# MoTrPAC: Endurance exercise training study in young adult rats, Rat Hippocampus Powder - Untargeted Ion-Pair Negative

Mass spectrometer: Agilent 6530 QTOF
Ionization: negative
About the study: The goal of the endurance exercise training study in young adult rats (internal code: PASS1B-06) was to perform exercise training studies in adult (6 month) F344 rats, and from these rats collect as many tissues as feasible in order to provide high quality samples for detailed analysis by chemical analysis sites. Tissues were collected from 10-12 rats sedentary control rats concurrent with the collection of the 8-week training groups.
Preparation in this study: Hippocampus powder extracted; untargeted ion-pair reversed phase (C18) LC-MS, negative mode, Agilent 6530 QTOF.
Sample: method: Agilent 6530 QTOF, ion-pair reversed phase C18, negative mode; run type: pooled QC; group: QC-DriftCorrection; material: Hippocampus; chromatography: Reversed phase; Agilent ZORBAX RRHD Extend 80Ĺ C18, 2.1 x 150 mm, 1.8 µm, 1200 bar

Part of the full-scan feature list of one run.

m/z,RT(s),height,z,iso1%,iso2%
116.929,58,7.1e3,-,-,-
447.034,60,5.5e3,-,-,-
980.016,62,6.7e4,1,24,-
463.008,62,9.9e3,-,-,-
658.962,62,8.6e3,-,-,-
642.988,62,7.8e3,1,31,-
560.985,62,5.3e3,-,-,-
582.980,64,4.3e4,-,-,-
1122.917,64,1.1e4,-,-,-
756.938,64,9.2e3,1,28,45
740.965,64,8.3e3,1,43,-
920.945,64,6.5e3,-,-,-
674.937,64,6.4e3,-,-,-
936.918,64,6.1e3,-,-,-
576.958,64,5.8e3,-,-,-
943.940,64,5.5e3,-,-,-
494.956,64,5.4e3,-,-,-
1024.936,65,1.1e4,1,37,-
1025.001,66,1.2e4,1,30,47
387.049,66,9.8e3,-,-,-
494.986,66,6.7e3,-,-,-
1034.951,66,5.5e3,-,-,-
772.961,66,5.4e3,-,-,-
576.994,66,5.3e3,-,-,-
974.945,67,6.4e4,1,31,52
1154.935,67,3.2e4,1,39,57
1040.977,67,2.5e4,1,36,46
1138.959,67,2.2e4,-,-,-
1186.886,67,1.9e4,-,-,-
1188.887,67,1.8e4,-,-,-
534.955,67,1.5e4,-,-,-
567.040,67,1.5e4,-,-,-
1122.981,67,1.3e4,-,-,-
744.896,67,1.1e4,-,-,-
896.936,67,8.8e3,1,20,-
1107.008,67,6.4e3,-,-,-
943.998,67,6.2e3,-,-,-
880.962,67,6.1e3,-,-,-
1190.890,67,5.8e3,-,-,-
1146.945,67,5.5e3,1,91,-
